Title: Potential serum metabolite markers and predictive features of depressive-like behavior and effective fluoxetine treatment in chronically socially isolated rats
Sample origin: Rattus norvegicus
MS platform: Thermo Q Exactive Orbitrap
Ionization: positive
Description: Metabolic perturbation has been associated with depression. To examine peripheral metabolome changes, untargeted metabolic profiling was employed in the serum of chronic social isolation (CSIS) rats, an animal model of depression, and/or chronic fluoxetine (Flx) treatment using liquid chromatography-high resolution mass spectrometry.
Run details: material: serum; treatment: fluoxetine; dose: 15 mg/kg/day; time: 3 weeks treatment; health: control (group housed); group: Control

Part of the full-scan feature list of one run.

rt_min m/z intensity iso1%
13.94 296.0648 1.3e6 10
13.94 221.0179 8.9e5 -
13.94 64.5263 4.5e5 -
13.94 553.1672 2.5e5 -
13.94 408.6423 2.4e5 -
13.94 317.1574 1.8e5 -
13.94 358.1119 1.8e5 -
13.94 280.0751 1.7e5 -
13.94 98.9838 1.3e5 -
13.94 443.5869 9.8e4 -
13.94 60.0809 9.6e4 -
13.94 83.0395 8.5e4 -
13.94 208.0600 8.0e4 -
13.94 280.1050 8.0e4 -
13.94 70.0216 7.7e4 -
13.94 238.0862 7.0e4 -
13.94 126.0547 6.8e4 -
13.94 141.1019 6.5e4 -
13.94 83.0799 5.7e4 -
13.94 131.0812 5.0e4 -
13.94 126.0183 4.9e4 -
13.94 443.6040 4.8e4 -
13.94 808.5807 4.5e4 54
13.94 216.1225 4.2e4 -
13.94 294.2265 3.9e4 -
13.94 137.0707 3.3e4 -
13.94 218.1382 3.2e4 -
13.94 238.0793 2.8e4 -
13.94 77.0700 2.4e4 -
13.94 117.1020 2.4e4 -
13.94 189.0800 2.1e4 -
13.94 132.0805 2.0e4 -
14.00 64.0159 1.6e6 -
14.00 258.1236 1.1e6 -
14.00 221.1102 7.0e5 15
14.00 84.0805 7.0e5 -
14.00 84.0572 6.7e5 7
14.00 124.9993 6.0e5 -
14.00 794.2946 5.6e5 -
14.00 259.1069 5.5e5 -
14.00 130.1587 4.6e5 -
14.00 605.1805 4.0e5 21
14.00 348.0783 3.7e5 11
14.00 258.1278 3.5e5 -
14.00 166.0259 2.1e5 -
14.00 140.0104 1.6e5 -
14.00 224.0112 1.5e5 -
14.00 213.1592 1.4e5 -
14.00 160.0965 1.3e5 -
14.00 284.1056 1.2e5 -
14.00 442.6360 1.1e5 -
14.00 358.0336 9.3e4 -
14.00 595.1514 5.6e4 -
14.00 239.1482 5.2e4 -
14.00 180.0652 5.2e4 -
14.00 416.0652 4.8e4 -
14.00 152.0258 3.5e4 -
14.00 673.1668 3.2e4 -
14.00 178.0859 2.4e4 -
14.00 210.1120 2.3e4 -
14.00 105.0441 2.2e4 -
14.00 134.0710 2.2e4 -
14.00 153.1019 2.2e4 -
14.00 61.0407 2.0e4 -
14.00 92.0367 1.9e4 -
14.05 60.0445 2.3e5 -
14.05 185.1280 1.1e5 -
14.05 83.0523 9.8e4 -
14.05 392.1045 4.6e4 -
14.05 622.1702 4.6e4 -
14.05 749.3584 4.2e4 -
14.05 365.0685 3.8e4 -
14.05 380.0158 3.6e4 -
14.05 154.0859 2.7e4 -
14.05 75.0558 2.1e4 -
14.05 95.0562 2.0e4 -
14.05 119.0602 1.8e4 -
14.11 231.1698 7.5e5 -
14.11 83.0689 7.7e4 -
14.11 83.0806 5.8e4 -
14.11 253.1514 5.6e4 -
14.11 173.1281 5.2e4 -
14.11 663.3183 4.5e4 93
14.11 338.0496 3.6e4 -
14.11 101.0725 1.9e4 -
14.16 74.0963 1.5e6 -
14.16 114.0660 5.8e5 -
14.16 60.0558 4.7e5 -
14.16 141.1131 4.1e5 -
14.16 583.2789 8.6e4 76
14.16 147.1124 4.8e4 -
14.16 209.9457 3.2e4 -
14.16 137.9871 2.7e4 -
14.22 254.1493 6.9e4 -
14.22 226.1543 3.8e4 -
14.22 127.0499 2.7e4 -
14.22 174.0814 2.6e4 -
14.27 713.8415 1.5e5 71
14.27 239.0690 1.3e5 -
14.27 244.1650 1.3e5 -
14.27 161.1281 1.1e5 -
14.27 518.3201 1.7e4 -
14.27 222.1485 1.7e4 -
14.33 124.0886 1.4e5 -
14.33 351.1573 4.6e4 -
14.33 201.9905 2.5e4 -
14.33 239.1381 2.4e4 -
14.33 167.0892 1.7e4 -
14.44 229.1290 1.4e6 9
14.44 132.1017 1.4e6 -
14.44 251.1107 1.8e5 -
14.44 296.1266 1.3e5 -
14.44 273.0925 1.1e5 -
14.44 80.9478 5.5e4 -
14.44 80.0368 2.5e4 -
14.50 133.1333 1.2e6 7
14.50 187.1437 4.5e5 10
14.50 60.0558 4.2e5 -
14.50 141.1132 4.2e5 -
14.50 70.0651 1.9e5 -
14.50 253.1995 1.1e5 -
14.50 227.1748 7.2e4 -
14.50 209.1255 6.1e4 -
14.50 270.9769 4.8e4 -
14.50 107.9666 4.5e4 -
14.50 73.0840 2.7e4 -
14.50 170.0920 2.2e4 -
14.50 136.0479 2.0e4 -
14.50 140.0815 1.9e4 -
14.50 130.1225 1.9e4 -
14.50 381.2593 1.8e4 -
14.55 74.0963 1.6e6 -
14.55 120.0653 3.6e5 -
14.55 135.0026 1.2e5 -
14.55 142.1224 8.3e4 -
14.55 250.1770 5.3e4 -
14.55 235.0893 2.6e4 -
14.55 406.3280 2.3e4 -
14.55 82.9448 2.2e4 -
14.55 394.2996 2.0e4 -
14.55 269.2101 1.8e4 -
14.55 150.0911 1.8e4 -
14.55 243.9410 1.8e4 -
14.55 102.0797 1.7e4 -
14.61 114.0662 4.2e5 -
14.61 72.0443 2.0e4 -
14.66 83.0577 4.3e5 6
14.66 60.0446 2.2e5 -
14.66 162.0757 2.2e5 -
14.66 172.1077 1.5e5 -
14.66 217.1541 1.0e5 -
14.66 203.1397 9.1e4 -
14.66 216.9223 3.1e4 -
14.66 105.0444 2.0e4 -
14.72 180.0863 4.9e5 -
14.72 255.1332 2.3e5 15
14.72 199.1186 2.1e5 -
14.72 460.2503 9.2e4 -
14.72 231.1697 7.6e4 -
14.72 202.0683 6.7e4 -
14.72 226.1350 2.6e4 -
14.72 145.0493 2.6e4 -
14.72 128.9505 2.2e4 -
14.72 127.0387 1.9e4 -
14.77 198.1234 1.2e6 -
14.77 220.1052 5.2e5 -
14.77 154.1336 3.2e5 -
14.77 212.1389 6.5e4 -
14.77 140.1067 2.1e4 -
14.77 520.5072 2.0e4 -
14.83 74.0599 4.4e5 -
14.83 130.1588 4.4e5 -
14.83 260.1598 2.5e5 -
14.83 266.1856 1.2e5 -
14.83 83.0709 3.9e4 -
14.83 148.9932 2.4e4 -
14.83 105.0697 2.3e4 -
14.83 148.9350 1.8e4 -
14.88 225.1317 2.8e5 -
14.88 204.1471 1.9e5 -
14.88 158.1285 1.3e5 -
14.88 247.1134 8.9e4 -
14.94 884.4529 8.7e4 61
14.94 884.7035 6.4e4 -
14.99 262.1391 3.9e4 -
14.99 376.3197 1.9e4 -
15.05 217.1541 8.4e4 -
15.10 197.1030 5.5e5 -
15.10 211.1185 1.0e5 -
15.10 206.1141 1.0e5 -
15.10 247.1395 8.6e4 -
15.10 110.0711 8.5e4 -
15.10 132.0805 2.0e4 -
15.16 130.1588 4.3e5 -
15.16 276.1547 2.5e5 14
15.16 219.0848 1.8e5 -
15.16 180.0863 1.7e5 -
15.16 124.0887 1.4e5 -
15.16 288.2024 1.2e5 -
15.16 650.0251 7.5e4 -
15.16 228.0963 4.7e4 -
15.16 271.1030 4.4e4 -
15.16 152.0815 3.2e4 -
15.16 150.0548 2.9e4 -
15.16 118.0798 2.7e4 -
15.21 90.0548 1.0e6 -
15.21 219.1335 2.7e5 -
15.21 60.0446 2.2e5 -
15.21 240.1700 9.2e4 -
15.21 165.0098 3.0e4 -
15.21 169.0454 2.5e4 -
15.21 198.0039 2.3e4 -
15.21 257.3026 2.3e4 -
15.27 84.0806 7.5e5 -
15.27 225.1229 4.8e5 10
15.27 223.0743 2.4e5 -
15.27 317.1811 1.8e5 15
15.27 288.1182 7.0e4 -
15.27 247.1047 2.4e4 -
15.27 195.0050 2.0e4 -
15.27 140.0105 1.9e4 -
15.27 354.9308 1.8e4 -
15.32 249.0447 9.1e5 -
15.32 196.1532 7.3e5 -
15.32 241.0305 7.1e5 -
15.32 143.1177 5.6e5 -
15.32 245.0376 4.4e5 -
15.32 210.1208 3.1e5 -
15.32 216.1451 2.4e5 -
15.32 285.1185 2.1e5 -
15.32 239.1384 1.6e5 -
15.32 279.6853 1.6e5 36
15.32 108.5761 9.9e4 -
15.32 232.1027 9.3e4 -
15.32 251.0405 7.9e4 -
15.32 83.0673 5.4e4 -
15.32 293.0081 4.3e4 -
15.32 242.0752 2.9e4 -
15.32 106.0860 2.3e4 -
15.38 64.0159 1.2e6 -
15.38 114.0660 5.1e5 -
15.38 192.0614 2.7e5 10
15.38 123.0401 2.2e5 8
15.38 164.0666 1.5e5 14
15.38 203.1387 1.4e5 -
15.38 188.1298 1.1e5 -
15.38 110.0081 4.7e4 -
15.38 188.1273 4.6e4 -
15.38 206.0770 4.4e4 -
15.38 170.0408 4.0e4 -
15.38 112.1118 2.3e4 -
15.38 171.1125 2.2e4 -
15.38 381.2592 1.7e4 -
15.43 244.1286 7.8e4 -
15.43 81.0472 4.1e4 -
15.43 221.0917 2.5e4 -
15.43 109.0714 2.2e4 -
15.43 121.0839 1.8e4 -
15.49 151.0350 1.2e6 4
15.49 90.0548 1.2e6 -
15.49 104.0704 3.4e5 -
15.49 168.0765 2.7e5 -
15.49 259.1394 2.2e5 -
15.49 152.0357 1.4e5 -
15.49 260.1962 6.2e4 -
15.49 189.0729 4.3e4 -
15.54 144.9819 6.3e5 -
15.54 114.0660 5.4e5 -
15.54 130.1588 4.3e5 -
15.54 165.0506 4.1e5 10
15.54 70.0651 2.1e5 -
15.54 288.2022 1.8e5 -
15.54 215.1133 1.2e5 -
15.54 393.2967 6.9e4 23
15.54 88.0504 5.1e4 -
15.54 83.0420 2.3e4 -
15.54 123.0913 2.2e4 -
15.54 141.0506 2.1e4 -
15.54 140.0815 2.1e4 -
15.54 114.5582 1.9e4 -
15.54 124.0237 1.8e4 -
15.60 286.1754 1.4e5 -
15.60 94.0449 7.1e4 -
15.60 202.1546 5.3e4 -
15.60 413.2650 3.2e4 -
15.60 268.1261 3.1e4 -
15.60 237.1592 1.9e4 -
15.65 246.1443 2.6e5 12
15.65 196.1805 7.1e4 -
15.65 105.0698 2.0e4 -
15.71 304.1608 5.2e5 -
15.71 146.1649 2.1e5 -
15.71 210.1209 1.3e5 -
15.71 211.1161 1.1e5 -
15.71 233.0981 3.7e4 -
15.71 77.0700 2.1e4 -
15.71 368.4238 1.9e4 -
15.76 170.1284 6.8e4 -
15.76 190.1313 5.9e4 -
15.76 172.1078 4.3e4 -
15.76 171.1125 2.9e4 -
15.76 153.1020 2.8e4 -
15.82 203.1387 7.9e5 8
15.82 164.9203 8.6e4 -
15.82 205.1543 7.4e4 -
15.82 140.1067 3.2e4 -
15.87 205.1179 1.8e5 -
15.87 170.0972 7.4e4 -
15.87 142.9383 6.2e4 -
15.87 147.1125 6.2e4 -
15.87 89.0789 5.3e4 -
15.87 232.1287 4.6e4 -
15.87 272.1600 4.3e4 -
15.87 167.0893 2.2e4 -
15.87 239.1384 2.2e4 -
15.87 170.0807 2.1e4 -
15.87 783.5691 1.8e4 -
15.93 224.0832 1.3e6 -
15.93 276.1547 9.2e5 12
15.93 192.0740 6.8e5 7
15.93 123.0550 5.8e5 -
15.93 119.1177 3.1e5 -
15.93 204.1339 3.0e5 -
15.93 171.0894 2.4e5 -
15.93 109.0759 2.1e5 -
15.93 214.0559 1.3e5 -
15.93 144.1129 1.1e5 -
15.93 126.1024 1.0e5 -
15.93 125.0838 7.3e4 -
15.93 96.0676 3.4e4 -
15.93 388.3410 2.8e4 -
15.93 238.1149 2.7e4 -
15.93 139.1227 2.4e4 -
15.93 210.0570 2.4e4 -
15.93 105.0738 2.2e4 -
15.93 254.0934 2.1e4 -
15.93 362.1797 2.0e4 -
15.93 784.5804 2.0e4 -
15.93 112.0392 2.0e4 -
15.93 130.1225 1.9e4 -
15.98 114.0661 5.2e5 -
15.98 70.0651 2.1e5 -
15.98 208.1804 1.8e5 -
15.98 110.0599 8.6e4 -
15.98 787.6001 2.5e4 -
15.98 521.3414 2.0e4 -
15.98 189.0801 2.0e4 -
15.98 277.1506 1.8e4 -
16.04 93.0444 1.4e5 -
16.04 238.1088 5.7e4 -
16.04 152.1068 2.8e4 -
16.09 197.0004 5.8e5 -
16.09 83.0575 5.7e5 -
16.09 67.0417 2.5e5 -
16.09 120.0806 1.9e5 -
16.09 196.0164 1.4e5 -
16.09 223.9880 1.3e5 -
16.09 365.0642 1.2e5 -
16.09 354.9309 9.7e4 -
16.09 159.1127 7.6e4 -
16.09 139.0863 5.7e4 -
16.09 137.9871 5.6e4 -
16.09 183.0094 5.4e4 -
16.09 155.9736 3.9e4 -
16.09 178.9904 3.5e4 -
16.09 123.0875 3.2e4 -
16.09 180.1017 2.7e4 -
16.09 226.1642 2.6e4 -
16.09 105.0446 2.2e4 -
16.15 157.0735 1.6e6 7
16.15 164.0843 1.3e6 -
16.15 93.0446 9.5e5 -
16.15 84.0806 8.3e5 -
16.15 84.0572 6.6e5 -
16.15 187.0694 6.3e5 4
16.15 164.0905 5.5e5 -
16.15 311.1452 5.4e5 -
16.15 111.0550 4.2e5 -
16.15 111.0681 3.8e5 -
16.15 117.0755 3.4e5 -
16.15 79.0290 2.6e5 -
16.15 112.0866 2.6e5 -
16.15 333.1269 2.4e5 -
16.15 320.1564 2.2e5 -
16.15 82.0519 2.0e5 -
16.15 256.0007 1.9e5 -
16.15 117.0818 1.8e5 -
16.15 138.0659 1.6e5 -
16.15 167.0916 1.4e5 -
16.15 224.0513 1.1e5 -
16.15 139.0499 1.0e5 -
16.15 342.1382 9.4e4 -
16.15 134.0710 6.9e4 -
16.15 107.0602 6.1e4 -
16.15 167.0446 5.3e4 -
16.15 333.1154 4.3e4 -
16.15 179.0553 4.2e4 -
16.15 170.1170 3.4e4 -
16.15 163.0870 3.1e4 -
16.15 133.0630 2.9e4 -
